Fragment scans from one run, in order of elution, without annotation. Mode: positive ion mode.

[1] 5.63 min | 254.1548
mz,intensity
81.0719,70
99.0828,110
110.0047,103
121.0986,131
123.1197,88
125.1241,70
128.0158,999
128.0552,89
129.0187,23
133.0970,97
137.1361,110
142.0433,120
149.1317,80
150.1323,89
161.0664,137
180.1501,118
197.1149,126
198.0073,40
210.1923,76
211.0443,97
213.2677,68
218.1197,78
218.1962,108
231.0841,74
235.1854,124
235.1968,82
254.1550,877

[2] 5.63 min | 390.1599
mz,intensity
125.0955,545
148.0569,277
168.0873,272
170.9974,368
171.1068,344
173.0229,287
201.1443,497
215.1348,277
227.0778,330
227.1268,574
232.1411,335
235.1345,272
236.1702,306
241.1517,492
243.1617,492
245.1368,421
253.2156,359
261.1701,454
263.0735,287
271.1891,325
287.1898,435
311.2710,373
349.1348,335
351.1293,272
367.1434,908
368.1598,445
371.2378,999
385.1577,803

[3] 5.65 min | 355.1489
mz,intensity
91.0540,141
133.0992,60
140.1213,60
142.9368,201
143.0721,71
144.9302,64
159.0168,74
171.0234,81
197.0701,74
209.1806,65
231.1717,67
239.0908,71
243.2105,68
261.2076,76
264.2399,72
271.0709,62
271.1102,71
281.0869,74
284.9541,67
289.1521,62
292.1583,64
313.1787,101
324.2212,108
331.1934,183
332.2008,68
333.1924,105
337.1956,64
355.1497,999

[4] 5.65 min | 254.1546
mz,intensity
85.1007,128
86.0692,149
97.0625,120
109.1047,123
116.0492,118
128.0161,368
129.0164,99
137.1034,116
149.1365,99
152.0207,125
153.0481,137
160.9930,132
185.0039,75
185.0797,132
193.0896,164
194.1003,91
195.1081,193
217.1888,137
218.1990,89
219.1731,91
228.1406,108
231.1081,140
235.1649,135
235.2198,123
239.0723,79
245.1573,132
249.0586,106
254.1550,999

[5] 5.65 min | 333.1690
mz,intensity
90.0527,99
95.0864,123
149.0614,195
150.0663,118
180.1447,206
185.0228,104
202.1510,115
207.0560,161
223.2402,134
227.0597,121
229.1487,129
234.1131,169
253.2149,999
254.2054,112
254.2123,276
254.2253,209
263.1379,102
275.1691,107
289.0472,171
290.1581,169
291.1964,145
292.1889,115
293.0843,129
299.1805,153
303.2667,123
309.1838,104
323.1863,161
331.1940,126

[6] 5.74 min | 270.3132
mz,intensity
76.0381,28
90.0527,45
111.1222,30
115.0715,37
123.1152,30
125.0951,30
137.0941,30
141.0913,24
147.1164,37
149.0952,36
153.0950,31
158.1915,79
159.1951,28
162.1340,43
171.1041,32
174.1321,34
182.9712,32
229.0976,36
233.1519,29
233.1854,43
235.2016,31
238.1409,33
239.1832,18
251.2007,30
252.2537,25
254.1792,31
254.2871,35
270.3153,999

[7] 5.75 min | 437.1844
mz,intensity
105.0723,102
225.1533,256
226.1609,109
243.1596,309
244.1648,178
259.1564,218
261.1789,101
287.1842,296
288.1851,96
305.1169,96
324.1174,102
331.2123,207
341.2656,213
347.1020,110
355.2799,999
356.2871,99
357.2350,142
358.2367,126
375.2404,440
377.1900,101
393.1357,98
394.1581,109
399.1768,110
399.2612,99
421.2195,99
435.2380,130
435.3235,117
437.1874,810

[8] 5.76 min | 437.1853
mz,intensity
137.0569,157
147.1140,171
161.0967,174
217.1010,210
241.1429,166
243.1563,265
261.1853,166
271.1105,157
287.1894,152
297.2286,171
305.2040,212
309.2085,155
331.2158,193
341.2728,235
353.1199,166
355.2856,999
357.1668,149
357.2350,422
363.1949,171
370.7206,177
373.2387,185
375.2442,246
376.1357,163
376.2470,152
411.1718,152
432.9421,179
435.2512,290
437.1859,649

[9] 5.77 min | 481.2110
mz,intensity
225.1521,166
241.1435,121
243.1619,217
261.1758,135
269.1752,146
270.1795,95
287.1903,220
313.2024,97
314.2156,89
331.2148,100
341.2657,117
357.2331,124
375.2383,123
376.2437,83
399.3102,999
400.3106,132
401.2632,244
402.2561,145
402.2897,115
419.2655,102
419.2790,98
421.2230,294
437.1939,246
438.1902,100
443.1996,198
457.2041,90
479.2170,86
481.2144,786

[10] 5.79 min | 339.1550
mz,intensity
101.0618,35
125.0929,32
135.1229,52
142.9388,253
160.9452,60
161.1018,59
187.1378,42
200.0992,51
201.0943,36
263.0768,42
275.1660,24
276.1705,55
277.1703,50
277.2133,46
285.1337,59
296.2070,37
302.6746,85
303.3051,38
314.2156,70
321.2431,44
321.3038,47
322.2391,32
323.2510,37
337.1021,126
337.1350,35
337.1646,44
337.2402,29
339.1575,999

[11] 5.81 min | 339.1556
mz,intensity
83.0225,54
85.1009,59
99.1107,61
112.0685,56
134.0909,65
142.9374,175
143.9402,48
144.9353,70
149.1319,63
157.0157,46
161.1272,47
186.2244,61
193.9649,50
203.0239,42
205.0936,60
240.9814,46
245.0675,56
265.0499,52
276.1973,42
277.2037,49
281.1176,64
293.2076,43
296.2142,52
301.1327,45
333.6752,43
337.0982,65
337.1868,48
339.1595,999

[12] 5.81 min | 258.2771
mz,intensity
97.0647,88
98.1047,78
109.0987,78
126.9699,24
160.9757,67
176.8797,24
185.1180,78
203.1799,61
204.1826,51
219.1264,78
219.1559,159
221.1048,27
226.1673,108
228.1604,108
236.1583,77
237.1718,99
238.8790,64
239.0636,45
240.2690,94
241.2688,65
255.2691,38
256.7563,21
258.2780,999

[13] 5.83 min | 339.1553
mz,intensity
93.0693,53
98.1027,52
100.0501,55
123.1176,48
139.0564,63
142.9377,164
143.9331,42
155.1439,48
184.1687,46
233.0642,59
249.2036,45
267.0560,37
270.2430,46
275.1993,32
295.2011,37
309.1774,68
317.1048,39
321.2506,31
322.2470,38
323.2263,63
323.2513,44
328.6879,61
329.7893,41
337.1096,88
337.2279,102
339.1572,999

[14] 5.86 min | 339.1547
mz,intensity
95.0824,43
142.9375,230
142.9652,50
143.9401,41
153.0975,42
160.9444,45
181.1239,40
189.1143,36
207.1765,40
229.1098,48
249.1845,55
267.1859,54
293.2141,34
296.1557,29
296.2311,41
297.2013,47
297.2390,46
299.2703,52
318.1510,60
319.2226,34
319.2915,37
321.2825,35
323.2511,29
337.1021,48
337.1448,28
337.1913,37
337.2396,53
339.1584,999

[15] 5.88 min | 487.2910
mz,intensity
124.9860,68
133.0847,99
134.0906,66
142.9407,70
153.0506,66
159.1097,73
169.1944,139
171.1171,72
239.1494,95
240.1647,76
313.2776,95
319.1916,80
341.2203,67
363.2516,76
365.1461,178
383.1493,82
384.1665,125
390.4225,70
401.1633,89
402.1608,124
407.2834,73
407.3364,999
408.3378,290
419.1774,161
421.1822,75
442.1909,228
443.1929,79
467.3148,73

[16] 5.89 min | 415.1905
mz,intensity
85.0971,118
96.0768,108
105.0641,112
136.9214,442
139.1125,161
150.1316,106
163.1238,143
169.1183,118
172.9393,308
289.2042,118
321.2643,112
333.1386,222
333.2420,133
334.1837,130
351.1566,230
353.2468,124
354.2499,112
369.1644,999
370.1647,304
371.1622,359
372.1612,124
379.3032,112
387.1670,320
389.1729,108
394.2241,114
405.1803,118
413.3322,259
413.4183,114

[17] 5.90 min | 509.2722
mz,intensity
109.0965,34
164.1193,33
177.1177,36
179.1631,34
191.9079,33
195.0999,41
205.1446,34
209.0800,38
211.1340,42
219.1291,39
245.8810,40
249.1718,41
297.1050,32
309.6916,41
314.8104,34
333.1914,38
339.1575,33
339.2614,42
346.1831,37
365.7025,44
400.1845,40
429.2561,41
429.3185,999
430.3203,285
431.3288,50
454.3233,33
462.1451,34
467.2247,37

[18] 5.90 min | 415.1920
mz,intensity
121.0964,167
123.0755,139
127.1088,142
136.9230,602
141.1576,170
150.1265,448
151.0940,152
154.9482,165
169.0873,196
179.9819,149
189.8127,157
203.1030,162
218.0757,147
235.1315,139
256.2173,157
275.2551,139
306.1713,170
308.8590,144
351.1508,422
367.9056,147
369.1629,999
370.3566,155
372.1668,237
387.1664,211
391.1832,142
394.2269,142
413.2799,232
413.3191,160

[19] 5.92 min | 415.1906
mz,intensity
121.0637,182
125.0931,168
135.1231,161
136.9212,999
150.1239,194
150.1401,165
154.9319,341
162.9974,161
169.0980,191
179.9821,168
227.1201,170
251.1932,165
273.1815,174
290.8609,212
333.1374,174
334.2972,188
340.3356,209
351.1497,350
352.1375,293
352.1713,165
369.1610,969
370.1660,239
372.1694,239
374.1587,180
375.1680,161
379.2884,168
387.1310,161
387.1661,473

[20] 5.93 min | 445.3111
mz,intensity
85.0991,31
89.0584,35
124.9952,32
133.0851,49
133.1040,27
163.0098,27
195.1242,38
220.9675,30
227.1981,27
267.2610,42
286.1183,31
329.2439,29
333.0923,36
363.3137,172
364.3159,48
365.1450,34
393.1021,27
396.7090,32
406.1914,28
406.3478,27
411.2732,33
419.1772,48
426.2437,27
426.9467,29
437.2352,34
443.2069,76
443.3237,52
445.3151,999

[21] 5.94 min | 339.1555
mz,intensity
89.0565,42
97.0961,41
132.0819,50
135.1161,46
138.9063,53
142.9390,293
143.1058,41
143.9427,48
159.1201,48
160.9470,40
195.1197,47
204.1143,52
215.0651,41
223.1485,53
248.1146,43
275.2027,45
281.1776,40
292.2372,41
293.2315,45
293.8657,41
294.8764,59
296.2951,594
297.3045,46
318.1335,52
321.2079,45
322.2574,50
337.2342,62
339.1591,999

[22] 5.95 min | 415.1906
mz,intensity
136.9211,455
138.9157,412
145.0983,260
147.1166,279
150.1282,256
154.9302,398
172.9413,525
190.9514,265
209.1436,289
220.1145,289
231.1298,303
273.1709,265
301.8134,303
319.2847,275
333.1435,459
333.2936,355
351.1483,947
353.1730,289
369.1602,999
369.2205,294
371.1557,549
373.1644,298
387.0331,331
387.1744,289
388.1746,289
392.1806,360
413.2706,289
413.3261,256

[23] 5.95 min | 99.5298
mz,intensity
88.0022,648
88.0272,999
89.0021,584
90.0113,691
91.0092,755
97.0294,468

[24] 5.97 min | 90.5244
mz,intensity
78.0541,616
79.0170,999
88.0216,982
88.9269,333

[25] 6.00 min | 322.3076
mz,intensity
95.0476,108
119.0854,82
138.1447,57
146.1090,101
158.9967,61
165.1687,87
183.1785,120
188.1546,80
203.0944,87
209.0971,101
209.1316,78
222.1976,76
234.1009,55
248.0858,118
257.0620,49
258.1928,108
265.2535,83
275.0865,92
277.0905,33
280.2200,75
291.1081,80
293.2819,76
303.1419,104
303.2597,35
312.1725,88
322.3089,999

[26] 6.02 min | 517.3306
mz,intensity
99.0471,49
106.0251,41
111.0791,45
136.1171,46
187.0996,61
187.1350,40
204.1708,41
228.1947,40
232.1289,62
253.1616,41
274.1960,54
275.9091,55
281.0870,67
294.2439,57
327.1628,46
340.1733,59
343.1863,45
379.2141,42
424.2523,48
435.3719,46
441.3179,56
445.2878,49
473.3401,41
483.8065,43
514.2846,48
515.3037,91
515.3748,66
517.3353,999

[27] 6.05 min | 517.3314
mz,intensity
83.0839,71
133.0875,82
153.0947,82
154.1233,80
166.0881,74
174.1187,77
189.1056,62
224.1270,67
227.0624,62
233.1151,82
233.1880,69
267.1626,61
268.1719,69
271.1198,66
303.1762,61
303.2005,74
325.1675,77
379.1788,61
381.1695,72
398.2432,61
400.2156,76
500.3655,74
513.2194,63
515.2593,102
515.3129,76
515.3587,145
515.7292,90
517.3331,999

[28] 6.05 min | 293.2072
mz,intensity
147.9792,397
163.1083,250
173.1300,359
180.0670,384
183.1325,468
221.1485,269
233.0786,275
235.1585,352
252.1459,230
257.0713,295
284.1648,186
291.1927,583
291.2368,256
293.2071,999

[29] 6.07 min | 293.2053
mz,intensity
121.0656,198
147.1139,178
149.0254,270
150.0298,155
151.1067,188
155.1035,168
155.9250,92
156.0766,115
165.8960,33
193.1227,139
201.1562,185
223.1391,162
224.1421,92
226.2147,162
227.0356,175
249.1465,181
252.1398,237
254.1506,175
259.2107,152
269.1346,175
272.1434,211
272.1664,191
274.1828,162
277.1501,99
291.1938,139
293.2070,999

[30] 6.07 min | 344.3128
mz,intensity
88.0758,241
93.0653,61
104.0709,66
105.0324,547
105.0580,63
111.0760,68
121.0985,75
123.1174,67
151.1532,60
158.1396,81
163.0744,999
164.0747,143
191.0375,76
199.1655,66
200.0371,70
240.2289,104
254.2108,67
267.1531,63
283.2557,262
299.1805,61
303.1666,69
309.2817,63
312.1409,71
324.1351,88
325.2325,74
327.2059,64
342.3491,62
344.3159,463

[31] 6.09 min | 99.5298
mz,intensity
81.5510,218
88.0189,507
89.0001,491
90.5217,999
92.1728,234

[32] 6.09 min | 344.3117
mz,intensity
88.0768,185
105.0337,241
109.0997,207
123.0799,157
125.1353,182
137.1384,185
153.1591,176
158.9919,213
161.0260,197
162.0757,157
163.0753,999
167.1417,176
182.0305,185
183.1490,173
191.0404,182
193.1644,188
193.2004,191
213.1777,167
215.1261,194
226.2568,176
254.2111,173
282.7045,179
283.2699,441
285.1440,160
322.1677,231
326.6557,176
327.2011,324
337.0643,204

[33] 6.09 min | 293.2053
mz,intensity
85.0990,270
89.0789,241
95.0421,287
143.0651,293
146.0995,321
151.1191,293
169.0977,281
179.1072,80
191.0789,287
199.0393,138
202.0804,350
204.8512,321
217.1010,98
225.1087,235
227.1258,184
231.1265,241
239.0756,212
242.1256,52
249.1970,253
251.0194,310
255.1607,293
265.0982,339
265.2537,230
273.9030,161
277.2185,344
291.1978,362
293.2073,999

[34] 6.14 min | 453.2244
mz,intensity
89.0565,116
95.0827,75
117.0916,82
121.0681,86
133.0833,87
156.1093,83
166.0860,100
177.1110,81
203.1487,87
227.1950,161
238.0338,83
254.1447,105
273.1562,89
286.1519,77
318.2080,82
329.2005,85
351.1565,104
369.1567,350
371.1623,195
392.1765,126
402.7610,78
417.2668,85
430.1874,133
450.2902,116
451.2600,414
451.3253,106
451.3510,108
453.2292,999

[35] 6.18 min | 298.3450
mz,intensity
79.0505,87
97.1016,92
109.0630,62
118.0872,94
125.0927,61
135.0833,83
145.9669,82
155.1008,52
158.1870,66
160.9954,53
176.0463,60
186.2236,90
187.2219,65
213.0640,53
224.1210,64
240.2397,65
245.2242,61
251.1924,68
257.1655,61
263.0859,68
269.1604,52
277.1134,92
279.2644,60
281.1300,57
282.2719,56
290.1544,55
292.9171,78
298.3452,999

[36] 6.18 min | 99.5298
mz,intensity
88.0239,999
91.0051,311
92.9750,337
97.0252,921

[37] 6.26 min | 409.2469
mz,intensity
142.9367,43
163.0720,58
184.1065,42
227.1971,82
229.1219,50
284.9948,43
323.2512,47
329.2003,42
339.1653,65
339.2165,56
339.3228,43
340.1628,41
351.3422,41
358.2096,40
358.7447,40
359.9595,56
361.3239,49
365.2196,53
366.1414,69
367.3984,40
369.0979,51
371.1726,71
399.7271,52
406.7448,44
407.2218,45
407.2575,51
407.3431,41
409.2480,999

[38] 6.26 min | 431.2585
mz,intensity
105.0337,214
120.8622,285
133.0845,235
163.0757,319
165.0923,206
193.1147,260
227.2047,218
256.2143,227
306.1889,243
309.1737,239
309.2729,709
310.2798,550
325.2833,206
337.1632,264
338.1177,306
365.1314,760
365.7294,264
366.1418,235
380.2424,277
409.1043,222
410.1839,206
412.0280,264
421.2698,294
428.3912,277
429.2440,235
429.3168,768
429.3703,512
431.2596,999

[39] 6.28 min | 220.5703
mz,intensity
90.9749,245
105.0327,950
106.0334,176
123.1197,309
149.0102,230
156.9333,176
160.9877,710
161.0938,255
163.0756,269
164.1142,152
176.1154,132
178.9948,455
180.0033,162
181.1158,113
181.1560,269
190.9689,304
194.9721,250
197.0061,304
200.0564,328
209.0631,999
215.0240,289
218.0669,284

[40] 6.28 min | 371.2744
mz,intensity
89.0621,46
109.1007,49
121.1030,48
125.1286,53
133.0947,43
140.1474,41
151.0726,46
165.0845,57
166.0961,68
175.0210,57
181.1211,45
219.0526,45
237.1391,46
239.1402,42
254.2523,46
258.1387,60
268.2625,48
270.2657,46
278.2914,71
279.2617,48
283.2620,999
284.2673,121
302.6781,49
354.3372,56
359.2008,44
369.1464,47
369.3846,47
371.2763,460

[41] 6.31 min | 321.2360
mz,intensity
95.0862,94
97.0976,146
121.0961,104
126.1030,126
161.1317,83
165.1275,112
187.0503,77
199.1595,73
205.1156,73
227.0562,69
227.2092,132
233.1970,122
244.1949,108
250.0674,116
262.1569,142
262.2278,77
263.2375,100
264.8966,94
267.0551,94
278.9384,92
281.2533,79
300.1997,104
303.2107,85
303.2419,75
315.0621,87
319.1842,145
319.2269,83
321.2399,999

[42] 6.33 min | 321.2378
mz,intensity
79.0487,114
84.9115,85
84.9629,60
119.0830,68
123.0001,63
127.1084,96
133.0828,73
151.0966,116
159.1244,79
169.1283,92
211.1681,101
222.1171,75
229.0699,58
229.1452,67
232.0465,96
239.0687,56
248.0195,75
252.1171,113
258.1187,104
263.1631,92
281.2432,162
287.0739,72
293.1506,126
305.2065,89
309.2181,99
319.1944,118
319.2299,65
321.2405,999

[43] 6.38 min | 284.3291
mz,intensity
76.0762,44
97.1036,30
107.0851,38
118.0948,36
119.0897,38
123.1163,38
125.1306,33
147.1162,36
149.0683,37
199.1064,28
201.1870,30
211.8688,37
231.0928,28
238.1252,32
239.1275,30
245.1166,32
245.1396,74
246.2428,43
247.1493,26
247.2056,34
262.0959,45
265.2319,40
268.1427,41
268.2926,37
275.1523,36
277.1632,39
282.2825,34
284.3310,999

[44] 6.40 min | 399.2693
mz,intensity
85.0999,13
95.0883,13
99.1156,14
117.0999,14
123.1220,14
129.0550,15
169.0431,16
171.1430,13
183.1750,137
184.1765,13
198.0917,16
201.1835,69
219.1927,25
232.1317,16
239.1398,12
281.2438,56
281.3004,15
283.2619,23
296.2923,41
297.2979,21
309.2793,17
361.2210,13
383.2658,24
390.8943,14
397.2452,34
397.2928,13
397.7409,30
399.2720,999

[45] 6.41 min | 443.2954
mz,intensity
89.0602,18
115.0908,18
121.0657,18
163.1103,18
169.1029,19
199.1263,23
232.1290,22
238.1717,22
245.1472,133
257.1452,22
258.1451,25
275.1530,33
281.2473,22
282.1459,20
283.2626,56
317.2959,19
320.2380,18
338.2579,24
338.7646,37
339.2369,21
414.7996,19
420.2245,24
424.3510,19
440.3164,18
441.2714,44
441.3210,39
441.7681,42
443.2974,999

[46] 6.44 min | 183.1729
mz,intensity
81.0690,864
83.0860,380
85.0991,999
95.0859,817
97.1018,412
97.9885,166
99.1166,785
99.9685,373
109.1002,951
119.9909,745
124.1245,166
156.1391,238
159.0598,476
181.1080,500
183.1696,658

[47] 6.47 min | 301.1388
mz,intensity
76.0366,77
81.0667,122
95.0868,239
97.0982,88
99.1223,90
126.0970,119
135.1182,87
146.1023,109
159.1203,77
169.1267,96
189.0190,79
199.1831,102
211.2098,73
223.2083,81
227.0635,117
240.1329,94
240.2193,85
257.1427,113
258.2577,87
265.2545,120
268.7145,164
275.2758,105
279.2126,103
284.2694,107
285.1231,105
285.1534,98
285.2374,96
301.1429,999

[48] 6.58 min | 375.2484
mz,intensity
89.0544,34
97.0997,33
99.1144,41
113.1304,34
173.0856,44
199.1457,32
203.0886,33
211.1684,31
249.1170,60
254.1282,43
283.2799,32
285.1488,30
289.1350,31
292.1547,38
299.1872,34
301.2044,40
319.1202,32
327.8073,47
329.0046,30
333.2273,34
334.2853,31
341.2164,56
343.7245,39
351.2084,30
355.1793,31
366.2160,30
373.1958,30
375.2496,999

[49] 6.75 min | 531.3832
mz,intensity
89.0604,16
90.0650,22
117.0913,17
139.1128,16
153.0879,15
210.1118,18
227.0602,16
232.1264,24
235.1868,18
244.1276,16
253.1369,16
254.1353,34
283.2506,15
411.9274,16
439.2608,16
449.2618,20
467.1997,16
471.2298,29
472.2377,17
496.8299,16
497.3229,70
497.8147,41
498.3246,33
509.3466,17
528.2946,17
529.3453,16
529.4048,18
531.3870,999

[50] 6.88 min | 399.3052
mz,intensity
85.1017,17
89.0609,15
128.0213,16
144.0772,33
166.0867,31
177.0849,17
177.1080,37
188.0991,20
198.1892,15
210.1146,48
210.1459,16
252.1524,20
265.1614,18
283.1661,17
296.2920,32
305.1967,16
307.1768,31
307.6761,16
311.2931,122
312.3003,51
339.2554,34
350.1674,18
350.2643,18
378.7374,18
382.2975,18
393.2037,17
397.3782,25
399.3076,999

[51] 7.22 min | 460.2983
mz,intensity
89.0628,42
91.0735,36
118.0863,32
151.0993,36
181.0727,34
197.2265,32
201.1392,33
203.1794,30
210.1199,31
232.1197,31
235.7970,31
285.2497,38
294.1755,33
340.3311,38
346.2346,34
362.2260,30
383.3188,44
416.2849,36
418.3331,30
438.4293,35
441.3221,43
445.4959,39
450.2933,31
456.9738,30
457.3458,110
458.3494,70
458.4257,43
460.2998,999

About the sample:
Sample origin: Homo sapiens
MS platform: maXis
Study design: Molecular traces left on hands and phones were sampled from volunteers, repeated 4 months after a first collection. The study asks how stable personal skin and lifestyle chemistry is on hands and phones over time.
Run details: method: maXis Impact, ESI positive; time: 4 months after first collection (Time2); extract: ethanol-water (1:1); material: hand skin swab
Title: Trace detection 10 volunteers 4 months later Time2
